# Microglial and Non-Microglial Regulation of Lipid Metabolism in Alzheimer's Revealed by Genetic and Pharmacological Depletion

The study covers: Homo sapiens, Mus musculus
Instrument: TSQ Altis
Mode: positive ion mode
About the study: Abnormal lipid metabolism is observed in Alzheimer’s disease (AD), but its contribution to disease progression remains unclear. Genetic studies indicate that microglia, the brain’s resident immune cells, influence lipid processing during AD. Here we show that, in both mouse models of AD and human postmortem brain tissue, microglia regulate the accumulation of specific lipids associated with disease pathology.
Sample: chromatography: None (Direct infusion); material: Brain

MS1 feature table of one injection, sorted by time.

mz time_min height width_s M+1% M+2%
777.8 0.64 3.7e5 4 - -
584.9 0.64 6.3e5 12 - -
605.4 0.64 5.9e5 274 - -
940.4 0.64 4.4e5 16 - -
699.5 0.64 4.4e5 17 - -
918.8 0.64 3.9e5 2 - -
731.0 0.64 3.7e5 5 - -
830.1 0.64 3.5e5 5 - -
562.6 0.65 7.0e5 10 - -
596.8 0.65 6.2e5 6 - -
556.6 0.65 5.8e5 13 - -
717.3 0.65 5.3e5 10 - -
791.2 0.65 5.0e5 4 - -
604.6 0.65 4.8e5 6 - -
896.3 0.65 4.3e5 8 83 -
662.0 0.65 4.1e5 3 - -
926.7 0.65 4.0e5 29 - -
628.8 0.65 3.9e5 4 - -
653.9 0.65 3.6e5 5 - -
959.6 0.65 3.5e5 18 - -
517.3 0.66 8.1e5 19 - -
734.2 0.66 7.0e5 7 - -
820.3 0.66 5.4e5 3 - -
618.6 0.66 5.4e5 7 - -
535.5 0.66 5.0e5 10 - -
555.4 0.66 4.6e5 11 - -
912.8 0.66 4.4e5 16 - -
624.6 0.66 4.4e5 11 - -
984.0 0.66 3.6e5 7 - -
579.4 0.67 5.4e5 17 - -
918.2 0.67 4.2e5 3 - -
894.7 0.67 4.1e5 13 - -
762.1 0.67 3.9e5 4 - -
904.0 0.67 3.6e5 10 - -
873.8 0.67 3.6e5 8 - -
729.4 0.68 1.1e6 3 - -
778.4 0.68 5.5e5 21 - -
727.7 0.68 4.6e5 5 - -
986.6 0.68 4.5e5 40 - -
676.6 0.68 4.2e5 8 - -
900.5 0.68 3.7e5 12 - -
665.0 0.68 3.6e5 15 - -
674.8 0.68 3.5e5 6 - -
684.3 0.69 8.4e5 2 - -
685.4 0.69 8.1e5 8 - -
591.2 0.69 5.4e5 8 - -
557.5 0.69 4.6e5 4 - -
584.1 0.69 4.5e5 22 - -
994.4 0.69 4.3e5 3 95 -
905.7 0.69 4.2e5 12 - -
581.1 0.69 4.0e5 8 - -
534.2 0.69 4.0e5 22 - -
573.0 0.69 7.2e5 3 - -
925.6 0.69 5.0e5 268 - -
607.0 0.69 4.8e5 5 - -
559.6 0.69 4.4e5 10 - -
514.3 0.69 4.4e5 25 - -
667.3 0.69 4.2e5 268 - -
937.1 0.69 4.2e5 5 - -
586.1 0.69 4.0e5 8 - -
879.0 0.69 3.9e5 6 - -
548.8 0.69 3.9e5 3 - -
962.4 0.69 3.9e5 269 - -
960.6 0.69 3.5e5 4 - -
728.4 0.70 8.7e5 10 - -
571.3 0.70 6.9e5 17 - -
532.3 0.70 5.6e5 28 - -
698.1 0.70 5.1e5 5 - -
732.5 0.70 5.0e5 268 - -
603.4 0.70 4.8e5 21 - -
727.1 0.70 4.5e5 15 - -
989.5 0.70 4.4e5 270 - -
987.6 0.70 3.9e5 285 - -
991.6 0.70 3.7e5 23 86 -
692.2 0.71 7.8e5 8 - -
555.9 0.71 5.0e5 8 - -
625.5 0.71 4.8e5 5 - -
916.4 0.71 4.7e5 25 - -
544.4 0.71 4.3e5 16 - -
641.7 0.71 3.6e5 4 - -
525.4 0.72 9.4e5 8 - -
684.5 0.72 5.5e5 24 - -
899.6 0.72 5.3e5 12 - -
521.4 0.72 4.2e5 13 - -
830.9 0.72 3.9e5 20 - -
559.1 0.73 6.9e5 12 - -
587.2 0.73 6.0e5 27 - -
591.5 0.73 5.1e5 7 - -
709.4 0.73 4.5e5 27 - -
585.1 0.73 4.4e5 19 - -
514.9 0.73 4.3e5 7 - -
971.8 0.73 4.1e5 34 - -
867.4 0.73 3.7e5 10 - -
846.5 0.74 7.0e5 20 - -
854.6 0.74 5.9e5 10 - -
703.5 0.74 5.8e5 22 - -
619.1 0.74 5.1e5 15 - -
635.5 0.74 5.0e5 14 - -
831.7 0.74 4.5e5 6 - -
600.0 0.74 4.0e5 10 - -
628.1 0.74 3.5e5 7 - -
727.5 0.74 6.8e5 15 - -
810.7 0.74 5.8e5 6 - -
582.7 0.74 4.8e5 6 - -
877.5 0.74 4.8e5 265 - -
555.1 0.74 4.6e5 6 - -
719.5 0.74 4.3e5 260 - -
643.1 0.74 4.0e5 6 - -
988.1 0.74 3.5e5 8 - -
874.7 0.75 6.2e5 10 - -
802.3 0.75 5.8e5 6 - -
599.0 0.75 5.3e5 17 - -
833.0 0.75 4.6e5 8 - -
746.1 0.75 4.4e5 4 - -
861.1 0.75 4.0e5 4 - -
640.7 0.75 3.6e5 10 - -
909.2 0.75 3.5e5 9 - -
596.3 0.76 7.0e5 23 - -
663.6 0.76 5.1e5 4 - -
964.6 0.76 3.6e5 269 - -
537.3 0.77 9.2e5 11 - -
536.3 0.77 6.6e5 7 - -
857.5 0.77 6.2e5 10 - -
706.8 0.77 4.3e5 4 - -
995.8 0.77 4.2e5 9 - -
624.1 0.77 3.7e5 5 - -
614.5 0.78 1.2e6 4 - -
523.4 0.78 8.8e5 4 - -
936.4 0.78 6.0e5 3 - -
731.8 0.78 4.9e5 7 - -
604.9 0.78 4.8e5 6 - -
581.2 0.78 4.6e5 13 - -
728.9 0.78 4.3e5 8 - -
612.2 0.78 3.9e5 259 - -
631.4 0.79 1.2e6 12 - -
850.8 0.79 6.4e5 4 - -
997.6 0.79 4.9e5 272 - -
591.1 0.79 4.8e5 2 - -
532.8 0.79 4.6e5 5 - -
773.8 0.79 4.4e5 6 - -
855.9 0.79 4.4e5 3 - -
988.8 0.79 3.9e5 4 - -
641.1 0.79 3.6e5 5 - -
922.8 0.79 3.5e5 3 - -
744.9 0.79 5.2e5 6 - -
882.6 0.79 4.8e5 24 - -
895.7 0.79 4.0e5 8 - -
613.4 0.80 1.7e6 4 - -
804.5 0.80 1.1e6 6 - -
578.8 0.80 5.7e5 14 - -
519.4 0.80 5.0e5 5 - -
990.8 0.80 3.7e5 8 - -
893.7 0.80 3.7e5 3 - -
825.9 0.81 4.6e5 8 - -
536.6 0.81 4.0e5 5 - -
830.0 0.81 3.6e5 11 - -
888.8 0.81 3.5e5 16 - -
754.4 0.82 2.0e6 2 32 -
625.3 0.82 9.2e5 13 - -
737.8 0.82 6.9e5 2 - -
553.8 0.82 6.1e5 4 - -
558.9 0.82 4.8e5 4 - -
629.2 0.82 4.5e5 3 - -
624.5 0.82 4.3e5 4 - -
688.5 0.83 9.4e5 5 - -
864.5 0.83 7.1e5 7 - -
863.6 0.83 5.9e5 8 - -
515.6 0.83 4.4e5 3 - -
938.5 0.83 4.0e5 289 - -
962.9 0.83 3.8e5 20 - -
780.5 0.84 1.5e6 5 - -
950.5 0.84 5.1e5 6 91 -
618.8 0.84 4.8e5 7 - -
634.8 0.84 3.8e5 6 - -
916.4 0.84 3.5e5 5 - -
928.7 0.84 8.6e5 4 - -
641.4 0.84 6.4e5 259 - -
643.0 0.84 5.4e5 7 - -
927.6 0.84 5.3e5 23 - -
642.3 0.84 5.3e5 12 - -
631.0 0.84 5.2e5 4 - -
838.1 0.84 4.6e5 6 - -
904.6 0.84 4.5e5 14 - -
582.2 0.84 4.0e5 11 - -
603.9 0.84 3.8e5 12 - -
857.2 0.84 3.5e5 5 - -
933.5 0.85 4.9e5 251 - -
935.5 0.85 4.9e5 273 - -
642.7 0.85 4.3e5 7 - -
762.9 0.85 4.3e5 3 - -
726.7 0.85 4.2e5 4 - -
714.4 0.85 4.0e5 266 - -
641.9 0.85 3.9e5 7 - -
553.0 0.86 7.1e5 5 - -
687.2 0.86 4.5e5 11 - -
778.0 0.86 4.5e5 7 - -
598.7 0.86 4.3e5 6 - -
534.9 0.86 4.2e5 5 - -
842.8 0.86 4.0e5 5 - -
996.5 0.86 3.9e5 272 - -
864.0 0.86 3.5e5 8 - -
786.6 0.87 7.2e5 6 - -
654.5 0.87 6.0e5 4 - -
777.6 0.87 4.9e5 14 - -
655.9 0.87 4.6e5 4 - -
644.0 0.87 3.7e5 10 - -
665.2 0.87 3.7e5 12 - -
820.5 0.88 1.2e6 3 - -
822.3 0.88 8.4e5 8 - -
717.5 0.88 5.8e5 264 72 -
940.5 0.88 4.3e5 295 - -
973.9 0.88 4.1e5 255 - -
557.4 0.89 9.7e5 12 - -
575.2 0.89 9.3e5 14 - -
901.6 0.89 7.8e5 20 - -
556.4 0.89 6.9e5 11 - -
900.5 0.89 5.9e5 255 - -
898.7 0.89 5.2e5 265 - -
555.4 0.89 4.9e5 13 - -
619.9 0.89 4.0e5 5 - -
900.0 0.89 4.0e5 3 - -
622.2 0.89 3.6e5 259 - -
715.9 0.89 3.5e5 6 - -
780.0 0.90 5.0e5 2 - -
650.6 0.90 4.8e5 11 - -
610.3 0.90 4.4e5 249 50 -
638.1 0.90 4.1e5 6 - -
939.6 0.90 3.7e5 275 - -
656.7 0.90 3.7e5 3 - -
653.9 0.90 3.5e5 8 - -
567.2 0.90 6.9e5 11 - -
745.2 0.90 5.0e5 251 - -
855.7 0.90 4.2e5 7 - -
605.0 0.90 4.1e5 8 - -
960.3 0.90 3.5e5 253 - -
645.5 0.91 1.0e6 248 - -
644.5 0.91 7.3e5 6 - -
834.7 0.91 7.2e5 5 - -
516.6 0.91 5.1e5 9 - -
597.0 0.91 4.9e5 4 - -
880.5 0.91 4.6e5 258 - -
627.4 0.91 4.4e5 250 - -
908.5 0.91 3.6e5 276 - -
845.5 0.92 9.8e5 3 64 -
660.5 0.92 5.3e5 249 - -
778.3 0.92 5.1e5 254 - -
897.9 0.92 5.1e5 251 - -
564.0 0.92 4.6e5 6 - -
714.7 0.92 4.6e5 254 - -
684.2 0.92 4.2e5 7 - -
914.6 0.92 4.1e5 282 - -
866.1 0.92 4.1e5 247 78 -
691.5 0.92 4.0e5 288 - -
673.5 0.93 5.2e5 248 - -
645.0 0.93 4.6e5 8 - -
593.6 0.93 4.5e5 4 - -
823.8 0.93 4.4e5 251 - -
587.4 0.93 4.4e5 7 - -
686.7 0.93 4.3e5 6 - -
597.7 0.93 4.3e5 6 - -
553.8 0.93 3.7e5 6 - -
554.4 0.94 6.7e5 17 - -
903.9 0.94 6.5e5 3 - -
902.6 0.94 6.1e5 247 - -
560.3 0.94 5.2e5 19 - -
629.4 0.94 5.1e5 264 - -
541.2 0.94 5.0e5 18 - -
640.3 0.94 4.6e5 261 - -
666.6 0.94 4.5e5 268 - -
624.3 0.94 4.2e5 250 - -
625.6 0.94 3.7e5 8 - -
758.0 0.94 3.6e5 4 - -
600.4 0.95 8.6e5 3 - -
549.3 0.95 5.6e5 15 - -
731.0 0.95 4.9e5 252 - -
515.5 0.95 4.8e5 5 - -
619.5 0.95 4.8e5 275 - -
592.4 0.95 4.7e5 10 - -
542.3 0.95 4.5e5 11 - -
620.4 0.95 4.5e5 259 - -
575.9 0.95 4.4e5 9 - -
537.7 0.95 4.4e5 5 - -
599.6 0.95 4.1e5 19 - -
909.4 0.95 3.7e5 248 - -
926.5 0.95 3.5e5 256 88 -
567.4 0.95 1.5e6 3 - -
865.5 0.95 7.6e5 3 - -
572.4 0.95 7.4e5 10 - -
723.3 0.95 6.5e5 5 - -
842.7 0.95 5.7e5 244 - -
579.1 0.95 5.6e5 4 - -
705.0 0.95 5.1e5 245 - -
748.4 0.95 4.9e5 275 - -
868.6 0.95 4.7e5 267 - -
603.5 0.95 4.7e5 265 - -
574.1 0.95 4.5e5 5 - -
581.3 0.95 4.2e5 10 - -
543.0 0.95 4.1e5 6 - -
856.6 0.95 3.9e5 256 - -
885.6 0.95 3.7e5 17 - -
582.5 0.95 3.6e5 4 - -
637.5 0.96 5.7e5 5 - -
985.5 0.96 4.7e5 256 - -
676.5 0.96 4.2e5 247 - -
601.0 0.96 4.1e5 8 - -
616.5 0.96 4.0e5 249 - -
602.4 0.96 4.0e5 256 - -
638.9 0.96 3.9e5 6 - -
983.5 0.96 3.9e5 252 - -
894.4 0.96 3.6e5 276 - -
915.4 0.96 3.5e5 17 - -
690.0 0.96 3.5e5 249 - -
773.5 0.97 7.8e5 262 - -
593.0 0.97 6.6e5 6 - -
505.2 0.97 5.5e5 11 - -
976.7 0.97 4.8e5 246 - -
514.6 0.97 4.7e5 5 - -
951.2 0.97 4.0e5 244 - -
955.7 0.97 3.8e5 266 - -
685.3 0.97 3.5e5 247 - -
780.2 0.98 7.7e5 244 - -
746.1 0.98 7.5e5 249 - -
784.1 0.98 5.0e5 6 - -
555.8 0.98 4.5e5 5 - -
688.6 0.98 4.4e5 248 - -
874.3 0.98 4.1e5 247 - -
521.1 0.98 3.9e5 9 - -
957.7 0.98 3.7e5 281 - -
557.9 0.98 3.6e5 5 - -
838.6 0.99 1.4e6 3 68 -
844.3 0.99 4.5e5 243 76 -
672.4 0.99 4.4e5 282 - -
609.3 0.99 4.2e5 264 - -
873.6 0.99 4.0e5 264 - -
613.7 0.99 3.9e5 245 - -
658.9 0.99 3.8e5 245 - -
677.9 0.99 3.5e5 254 - -
527.6 0.99 3.5e5 3 - -
617.5 1.00 6.7e5 242 - -
912.5 1.00 6.0e5 244 92 -
912.0 1.00 4.9e5 244 - -
556.6 1.00 4.8e5 6 - -
638.4 1.00 4.4e5 272 - -
748.7 1.00 4.3e5 253 - -
536.2 1.00 4.0e5 6 - -
642.8 1.00 3.9e5 244 - -
508.3 1.00 3.7e5 4 - -
665.6 1.00 3.5e5 247 - -
646.0 1.00 6.4e5 243 - -
684.6 1.00 4.8e5 261 - -
754.8 1.00 4.6e5 245 - -
927.5 1.00 3.7e5 246 - -
921.5 5.02 3.9e5 270 - -
933.6 5.06 5.2e5 9 94 -
820.6 5.07 5.2e5 260 - -
631.1 5.07 4.8e5 247 - -
601.1 5.07 3.9e5 253 - -
771.5 5.08 1.2e6 16 - -
605.0 5.10 4.0e5 10 - -
872.4 5.10 3.6e5 290 - -
924.7 5.11 4.9e5 265 - -
665.1 5.11 4.6e5 11 - -
709.5 5.12 4.0e5 281 - -
758.5 5.14 1.3e6 273 - -
961.9 5.14 4.1e5 20 73 -
915.6 5.15 3.9e5 273 - -
608.2 5.15 3.5e5 40 - -
854.0 5.18 4.4e5 4 - -
639.7 5.18 3.8e5 6 - -
868.2 5.19 7.0e5 5 - -
777.8 5.19 4.1e5 17 - -
805.5 5.20 9.3e5 5 - -
904.5 5.23 5.3e5 276 - -
874.5 5.23 3.7e5 271 - -
936.5 5.24 3.6e5 276 - -
829.4 5.26 4.6e5 289 - -
699.4 5.26 3.9e5 36 - -
806.9 5.27 3.5e5 3 - -
687.6 5.28 5.1e5 273 - -
601.0 5.28 3.6e5 3 - -
612.9 5.30 3.7e5 14 - -
929.0 5.30 3.7e5 7 - -
731.5 5.31 8.8e5 3 - -
954.5 5.31 3.8e5 39 - -
678.6 5.32 4.9e5 6 - -
837.9 5.32 3.6e5 8 - -
820.6 5.34 1.3e6 4 - -
642.7 5.34 3.6e5 13 - -
943.4 5.34 3.5e5 18 - -
866.5 5.35 7.3e5 6 - -
619.5 5.36 4.4e5 22 - -
822.4 5.38 1.2e6 3 - -
823.0 5.38 5.2e5 6 - -
750.3 5.38 5.1e5 23 - -
894.7 5.39 3.9e5 18 - -
703.5 5.40 6.2e5 6 - -
927.7 5.42 5.3e5 2 - -
641.7 5.43 5.8e5 12 - -
953.5 5.43 5.0e5 7 - -
679.8 5.44 5.2e5 5 - -
